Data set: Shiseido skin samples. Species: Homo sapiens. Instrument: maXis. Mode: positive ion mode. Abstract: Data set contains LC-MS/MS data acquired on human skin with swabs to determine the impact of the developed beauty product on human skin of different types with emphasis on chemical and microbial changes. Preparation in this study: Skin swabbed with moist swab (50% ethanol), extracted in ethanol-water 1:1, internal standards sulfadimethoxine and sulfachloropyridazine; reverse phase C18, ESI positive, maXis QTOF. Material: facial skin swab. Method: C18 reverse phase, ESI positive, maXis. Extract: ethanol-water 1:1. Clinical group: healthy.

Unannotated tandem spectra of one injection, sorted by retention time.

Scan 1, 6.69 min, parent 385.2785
strong (>30%): 97.0631 107.1145 109.1001 194.1028 263.2460 276.2996 302.1670 307.1830 324.3229 333.9032 350.8661 357.1929 383.1827 383.2581

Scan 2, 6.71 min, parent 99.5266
strong (>30%): 87.0045 97.0276
medium (5-30%): 88.0207 89.0619 89.9658

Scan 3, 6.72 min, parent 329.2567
strong (>30%): 107.0845 219.2109 237.2219 311.2601
medium (5-30%): 118.0867 119.0856 121.1015 123.1202 129.0878 135.1145 221.1075 255.2293 310.2872 312.2657

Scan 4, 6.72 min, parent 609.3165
strong (>30%): 255.2322
medium (5-30%): 89.0603 121.0642 133.0873 137.1363 194.1022 253.2164 265.0888 279.1046 322.2697 387.2103 416.8118 578.2292 595.7507

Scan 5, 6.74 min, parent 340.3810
strong (>30%): 200.2366 202.1179
medium (5-30%): 167.0213 169.1638 178.1675 182.1883 198.2310 223.0430 231.0851 238.2266 281.1793 292.9273 311.1805 338.1105

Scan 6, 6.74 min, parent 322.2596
strong (>30%): 123.1120 124.0377 151.1165 193.0232 193.1251 270.9049 285.8406 292.8906 298.8815 299.9091 304.9668 317.1990
medium (5-30%): 257.1624 318.3171

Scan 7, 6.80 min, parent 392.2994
strong (>30%): 95.0887 140.0367 215.2352 275.0770 276.2026 308.1570 331.1584 361.1964 373.2440
medium (5-30%): 176.9737 315.1516 327.7460 369.7439 380.7123

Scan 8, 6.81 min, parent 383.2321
strong (>30%): 107.0690
medium (5-30%): 85.0992 108.0906 108.9666 125.0816 126.0893 127.1508 187.0258 303.2888
weak (<5%): 89.0579 175.1091 205.1997 332.7836 360.3661

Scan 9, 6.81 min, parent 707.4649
strong (>30%): 133.0864 169.0501 309.2779 310.2854 325.2670 326.2781 392.3162 493.3420 519.7358 529.2513 593.3649 702.1169 704.4637 705.4318

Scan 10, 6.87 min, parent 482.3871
strong (>30%): 283.1745
medium (5-30%): 133.0835 177.1136 284.1762 465.3765 466.3836
weak (<5%): 195.1161

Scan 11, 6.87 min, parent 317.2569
strong (>30%): 151.1468 241.9338 250.9067 299.2632 300.2610 315.0131 315.2142
medium (5-30%): 149.0569 185.7736 193.0191 247.8484 261.2418 301.1962

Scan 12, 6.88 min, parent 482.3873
strong (>30%): 283.1747
medium (5-30%): 89.0601 133.0847 177.1125 284.1781 465.3771

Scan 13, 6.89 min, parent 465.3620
strong (>30%): 283.1752
medium (5-30%): 89.0629 90.0636 133.0837 134.0930 159.1157 177.1110 220.2100 239.1499 284.1750 309.9049 333.2307 369.2989 383.3119

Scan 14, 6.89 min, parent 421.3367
strong (>30%): 239.1482
medium (5-30%): 89.0573 133.0841 240.1523
weak (<5%): 135.0981 179.1526 241.1532 416.9288

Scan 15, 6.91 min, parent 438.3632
strong (>30%): 239.1487
medium (5-30%): 240.1544 256.1080 351.1143 421.3480
weak (<5%): 133.0839 177.1125 227.2390

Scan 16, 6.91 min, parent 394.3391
strong (>30%): 195.1218
medium (5-30%): 89.0591 133.0844 177.1109 196.1294 377.3288

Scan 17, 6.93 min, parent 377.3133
strong (>30%): 195.1211
medium (5-30%): 89.0562 107.0657 118.0979 120.0811 127.1419 229.0855 271.2624 329.8847 332.2113 359.3155 360.8835 361.3235 377.3120

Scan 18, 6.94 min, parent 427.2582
strong (>30%): 151.0950 347.3145
medium (5-30%): 89.0585 133.0851 149.8359 152.1296 189.1027 285.2762 341.1553 347.8734 348.3154 348.3666 356.9167 419.7147

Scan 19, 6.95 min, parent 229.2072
strong (>30%): 95.0840 97.0650 111.1124 117.0921 117.9953 119.9663 125.0955 127.1005 172.1032 173.1506 192.9114 210.1188 212.0915
medium (5-30%): 211.2048

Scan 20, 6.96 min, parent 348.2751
strong (>30%): 89.0574 119.0678 259.1099 303.1770
medium (5-30%): 99.1162 151.0997 165.1660 237.1009 262.1219 299.1011 320.8905 330.0280 331.2998 332.2993

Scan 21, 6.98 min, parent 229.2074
strong (>30%): 139.1458 140.9960 145.1239 167.0186 189.0439

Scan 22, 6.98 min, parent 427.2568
strong (>30%): 151.0938 347.3126 348.3120
medium (5-30%): 89.0570 91.0528 97.1032 133.0823 262.1248 362.8522 367.3369 375.6690 405.2449 410.8261 417.3947

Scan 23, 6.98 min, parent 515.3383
strong (>30%): 229.9215 233.0679 248.1562 263.0800 397.2666 418.0966 427.3413 459.2748 465.2293 475.2626 497.3517 498.5057 506.3302 513.3583

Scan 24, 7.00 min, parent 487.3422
strong (>30%): 485.1141
medium (5-30%): 85.1018 151.0704 195.1200 216.0327 359.8615 365.3033 391.3423 430.2235 447.1609 452.1717 465.0933 484.2463 485.2688

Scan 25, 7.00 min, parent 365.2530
strong (>30%): 158.9624 197.0439 235.2387 245.0660 288.1581 296.8610 325.2094 335.1921 335.8806 337.1551

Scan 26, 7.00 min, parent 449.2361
strong (>30%): 369.2957 370.3022
medium (5-30%): 91.0508 95.0831 135.0809 177.1112 255.2334 319.9260 367.2862 369.3365 393.1927 402.0074 433.3160 440.3615

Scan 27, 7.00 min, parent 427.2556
strong (>30%): 134.0941 151.0981 224.1557 344.2207 347.3237 351.3891 404.2811
medium (5-30%): 157.1199 164.0753 180.0291 201.1593 275.1194 382.6926 425.2880

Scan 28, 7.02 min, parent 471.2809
strong (>30%): 195.1209 391.3409
medium (5-30%): 89.0594 123.1100 190.1336 195.0881 233.1683 259.1452 292.1378 353.2745 392.3424 458.3310 469.2409 469.7667

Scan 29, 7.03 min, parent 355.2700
strong (>30%): 127.1202 245.2282 263.2359 281.9437 325.2170 337.2703
medium (5-30%): 165.1269 173.1049 231.9911 263.0794 331.3176 339.2286 349.3176 351.3198

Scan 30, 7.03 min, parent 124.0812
strong (>30%): 124.0851
weak (<5%): 98.6820

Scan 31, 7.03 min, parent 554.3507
strong (>30%): 113.1403 133.0838 210.1162 251.1614 253.0845 321.2519 389.2424 392.1677 447.2997 459.7729 483.8391 518.4051 551.3680 551.8716

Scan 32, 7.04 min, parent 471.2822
strong (>30%): 391.3448 392.3410
medium (5-30%): 133.0849 195.1223 455.3043 468.4388
weak (<5%): 99.9865 339.3950

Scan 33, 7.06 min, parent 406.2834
strong (>30%): 140.0365
weak (<5%): 142.0335

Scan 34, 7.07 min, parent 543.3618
strong (>30%): 81.0286 101.0940 117.0909 175.1319 186.1231 215.1424 291.2132 331.2104 389.2504 447.2994 505.3299
medium (5-30%): 157.1223 177.1098 233.1747

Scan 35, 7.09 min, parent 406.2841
strong (>30%): 140.0362
weak (<5%): 141.0392

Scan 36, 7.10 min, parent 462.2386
strong (>30%): 444.2433 460.2992
medium (5-30%): 87.0425 140.0356 195.9952 253.1243 285.2619 310.2454 343.2457 352.2402 369.2847 445.2506 446.2398 446.2871

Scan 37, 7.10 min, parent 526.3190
strong (>30%): 89.0565 114.1321 117.0872 169.1964 221.1378 283.2534 311.3279 330.3068 417.2536 421.2512 445.2695 480.2428 505.8045 515.2892

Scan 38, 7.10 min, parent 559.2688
strong (>30%): 218.1334 235.7984 237.0643 283.2635 287.2346 309.2827 430.2733 439.3373 444.2336 479.3992 480.3952 556.3865 557.3224 557.3546

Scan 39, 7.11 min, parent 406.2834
strong (>30%): 140.0366

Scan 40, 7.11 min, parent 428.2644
strong (>30%): 162.0193
medium (5-30%): 324.3239
weak (<5%): 163.0227 180.0261

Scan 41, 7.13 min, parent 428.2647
strong (>30%): 162.0188
medium (5-30%): 89.0589 324.3229

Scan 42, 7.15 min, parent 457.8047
strong (>30%): 97.0999 111.0385 117.0905 133.0849 177.1089 188.1035 219.0264 269.1868 340.2147 362.2411 377.2151 437.2301 449.2996 455.3325

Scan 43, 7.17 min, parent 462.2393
strong (>30%): 444.2429 445.2577
medium (5-30%): 107.0712 201.1663 208.1445 271.1639 295.1971 355.3242 425.3449 446.2467 447.2369 455.7856 460.3188 460.3591

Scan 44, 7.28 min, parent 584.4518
strong (>30%): 567.4467
medium (5-30%): 89.0601 133.0844 177.1124 197.2220 285.2755 329.3029 372.2332 568.4521
weak (<5%): 113.1301 221.1392 331.2231 463.2532 525.3798

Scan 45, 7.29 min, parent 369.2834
strong (>30%): 351.2545 367.2782
medium (5-30%): 149.1302 179.9570 180.8926 233.0793 254.0889 281.2120 294.2476 301.0888 338.1955

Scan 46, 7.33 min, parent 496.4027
strong (>30%): 479.3958 480.4012
medium (5-30%): 97.1004 133.0840 177.1110 197.2250 241.2498 283.1753 284.2585 441.2162 481.3986
weak (<5%): 285.2821 380.2809

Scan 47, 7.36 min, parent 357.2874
strong (>30%): 93.0693 137.1311 153.1534 229.1499 265.2520 266.2513 339.2931 340.2614 340.2924
medium (5-30%): 121.1052 179.1474 249.7873 283.2633 338.8689

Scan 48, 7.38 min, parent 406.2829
strong (>30%): 140.0363
medium (5-30%): 391.3444
weak (<5%): 122.0266 142.0327 165.1653 183.2082 191.1778 347.3127 389.3020 392.3365

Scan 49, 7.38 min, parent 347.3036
strong (>30%): 89.0578 109.0983 151.0966
medium (5-30%): 90.0637 117.0899 133.0816 174.1439 234.0916 254.2572 259.1209 286.3029 327.2962 331.3060 347.3049

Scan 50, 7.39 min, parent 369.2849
strong (>30%): 367.2817
medium (5-30%): 217.0422 268.2575 273.1012 278.0964 324.3169 367.3628
weak (<5%): 300.1970 307.9803 327.1637

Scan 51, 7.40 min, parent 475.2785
strong (>30%): 251.0453 252.0480 307.1118 363.1663 419.2301
medium (5-30%): 111.1143 215.1580 233.0378 233.1877 239.1791 363.2072 420.2445 439.2410 473.3421

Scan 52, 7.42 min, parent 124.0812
strong (>30%): 124.0872
medium (5-30%): 123.1125 124.0343 124.1536

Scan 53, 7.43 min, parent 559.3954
strong (>30%): 117.0918 135.0851 234.0651 257.2442 277.1045 295.1971 390.8579 397.0589 488.8141 499.3817 527.1374 552.0262 556.4058 557.4039

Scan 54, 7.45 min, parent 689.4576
strong (>30%): 687.4630
weak (<5%): 577.3616

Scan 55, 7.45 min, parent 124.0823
strong (>30%): 124.0847
medium (5-30%): 89.9458 108.0525

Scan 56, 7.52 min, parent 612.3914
strong (>30%): 99.0783 233.1765 271.1493 273.1793 302.1985 307.1617 331.1980 349.2633 374.6855 389.2560 447.2954 505.3407 545.3844 564.3851

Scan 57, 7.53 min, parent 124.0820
strong (>30%): 124.0825
medium (5-30%): 107.6519

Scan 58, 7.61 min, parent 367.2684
strong (>30%): 241.9372 307.2043 326.7155 328.1915 331.2116 351.1535 357.3646 365.1320
medium (5-30%): 125.0113 289.9429 301.1915 353.3936 365.3234

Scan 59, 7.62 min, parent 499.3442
strong (>30%): 497.3542
medium (5-30%): 97.0981 155.0321 178.8808 291.1906 311.2949 349.2425 355.1802 410.7740 451.2401 466.3290 485.3566 496.7803 497.4107

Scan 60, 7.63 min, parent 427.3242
strong (>30%): 162.0152 187.1346 289.1492 311.2846 325.3245 369.1710 387.0860 415.7575 425.1784 425.3211
medium (5-30%): 213.1612 281.8854 405.2646 425.7637

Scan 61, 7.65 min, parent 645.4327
strong (>30%): 641.9326 642.4361 642.9306
medium (5-30%): 115.0736 133.0862 191.1329 359.7762 361.1909 424.4703 469.2463 565.8967 641.4266 643.4234 643.4579

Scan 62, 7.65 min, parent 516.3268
strong (>30%): 115.0777 117.0906 121.1013 133.0796 157.1179 171.1134 177.1135 206.1395 273.2118 296.1964 476.2761 498.4870 513.3530 514.3732

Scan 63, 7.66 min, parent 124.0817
strong (>30%): 94.1241

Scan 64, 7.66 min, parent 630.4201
strong (>30%): 81.0314 117.0918 175.1301 215.1406 233.1735 389.2478 447.2922 505.3378 563.3706
medium (5-30%): 429.2888 503.3117 561.3590 597.8914 619.3988

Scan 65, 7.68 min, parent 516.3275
strong (>30%): 81.0298 97.0675 99.0795 117.0899 177.1182 231.1223 239.1466 251.0466 483.3671 506.3475 507.3532 513.3401 513.3713 514.3788

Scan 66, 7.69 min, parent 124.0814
strong (>30%): 123.0909 124.0847

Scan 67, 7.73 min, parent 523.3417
strong (>30%): 166.0899 173.1348 174.0159 180.9788 211.0933 260.0580 282.1371 290.9673 311.2851 315.2859 339.2363 463.2319 466.7318 521.3392

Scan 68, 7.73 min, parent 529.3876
strong (>30%): 118.0897 277.0884 452.3630 457.1975 526.3771 527.3738
medium (5-30%): 203.0839 311.2869 333.1975 366.8792 394.2126 464.2170 464.2684 499.3634

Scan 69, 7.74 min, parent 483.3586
strong (>30%): 481.3519
medium (5-30%): 97.0921 133.0840 184.8939 190.1150 227.1273 263.2462 265.2130 355.2009 368.6686 397.3014 463.2509 466.3876 467.3151

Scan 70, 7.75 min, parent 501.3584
strong (>30%): 245.1370 313.2691 483.3682 499.3610
medium (5-30%): 135.1129 225.0739 227.1207 227.1439 244.1252 246.1413 475.1727 480.1314 481.2213 485.3711

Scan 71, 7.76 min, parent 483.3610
strong (>30%): 481.3614
medium (5-30%): 99.0447 159.1226 165.1598 182.0965 203.1151 205.1426 298.9852 299.2542 307.1782 311.2640 315.1939 367.1940 462.2798

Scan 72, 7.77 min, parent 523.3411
strong (>30%): 93.0704 147.1056 175.1587 197.2257 241.9924 285.2869 333.1873 369.3172 381.3026 391.3513 503.3727 507.4166 519.7368 521.3765

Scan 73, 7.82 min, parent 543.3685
strong (>30%): 157.1230 206.1348 215.1603
medium (5-30%): 99.0780 115.0728 232.8720 295.1933 348.2948 417.0307 430.8539 435.3353 447.2416 448.2566 507.6571

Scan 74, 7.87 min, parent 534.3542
strong (>30%): 117.0911 157.1208 231.1591
medium (5-30%): 101.0941 115.0733 159.1381 175.1312 233.1745 245.0759 264.1789 291.2176 413.2694 419.2388 483.3654

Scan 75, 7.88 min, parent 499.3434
strong (>30%): 113.0594 133.0983 142.1287 207.0993 209.0833 213.0501 235.1404 261.1549 306.8093 327.7709 351.2014 378.2928 461.2878 497.3625

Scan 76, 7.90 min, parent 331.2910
strong (>30%): 135.0816 181.1205 265.2235 283.2383 294.0995 313.8723

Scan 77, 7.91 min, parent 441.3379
strong (>30%): 439.3362
medium (5-30%): 135.0004 169.0848 290.1554 306.8910 338.9114 407.2727 415.7342 420.9777 435.4883 436.7152 438.3119
weak (<5%): 149.1631 226.8009

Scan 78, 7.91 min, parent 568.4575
strong (>30%): 551.4495 552.4548
medium (5-30%): 133.0865 225.2566 283.1783 284.8722 299.2262 312.2905 327.1986 357.3325 450.2780 456.0126 460.2234 565.3969

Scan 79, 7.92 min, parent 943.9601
strong (>30%): 195.1183 203.8691 231.0628 234.1815 251.1297 309.2855 375.1983 413.3111 594.3331 716.6910 805.9924 817.4415 892.2383 939.1609

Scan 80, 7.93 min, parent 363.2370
strong (>30%): 138.9995 193.0520 226.9461 251.1370 338.8378 347.8790
medium (5-30%): 142.0901 159.8553 334.2988

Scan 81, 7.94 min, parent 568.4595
strong (>30%): 117.0783 163.0767 280.8314 311.3120 320.3482 327.2159 382.2166 477.8365 551.4507 552.4513
medium (5-30%): 311.2839 314.3112 349.2489 479.3984

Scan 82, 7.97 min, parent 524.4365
strong (>30%): 87.0788 91.0762 127.0714 159.1123 197.2230 298.9176 310.2874 316.8951 359.3182 475.3875 480.1390 508.4438 510.4292 521.3127

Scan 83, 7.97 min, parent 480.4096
strong (>30%): 463.4011
medium (5-30%): 179.0695 179.1070 183.1699 233.1765 280.0140 287.1791 341.0642 362.8859 420.1278 439.2800 462.2417 465.4029 478.3922

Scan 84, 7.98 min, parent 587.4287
strong (>30%): 226.8777 233.1704 236.8669 247.0568 254.1399 344.8649 446.7057 450.2522 465.3345 487.7601 537.4217 584.7275 585.3778 585.4324

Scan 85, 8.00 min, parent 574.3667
strong (>30%): 99.0788 157.1189 158.1220 215.1633 429.2800 571.4193 572.4169
medium (5-30%): 206.1374 264.1797 331.2453 545.3480 563.3696 571.8997 571.9338

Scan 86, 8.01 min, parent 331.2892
strong (>30%): 95.0697 99.0633 276.8694 313.2913 313.3567
medium (5-30%): 92.8670 162.9199 275.2387 284.8427 312.1605

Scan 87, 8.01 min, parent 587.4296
strong (>30%): 117.0905 155.1836 204.1485 291.2107 382.7620
medium (5-30%): 157.1212 177.1063 287.1748 294.0492 331.8600 349.2640 528.3885 568.4423 585.9235

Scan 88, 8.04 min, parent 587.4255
strong (>30%): 89.0606 99.0785 115.0747 117.0916 157.1189 175.1324 387.2297 486.4019 505.5561 524.0003 527.3866 565.0202 585.4406 585.4958

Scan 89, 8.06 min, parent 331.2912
strong (>30%): 95.0143 189.1770 256.8632 267.8963 282.8703 289.8848 295.2348 314.2964 329.1933
medium (5-30%): 113.0830 313.2988

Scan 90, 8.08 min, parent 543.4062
strong (>30%): 175.0931 195.1207 208.1683 259.8717 267.2694 380.3096 411.9425 457.2537 513.0023 540.3160 540.3956 540.4343 541.4009 541.4336

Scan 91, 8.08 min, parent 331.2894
strong (>30%): 295.2841 313.2888 315.2922 326.9119 329.1976
medium (5-30%): 121.0639 131.0834 174.0984 284.8065 288.8834 311.3245 329.1380
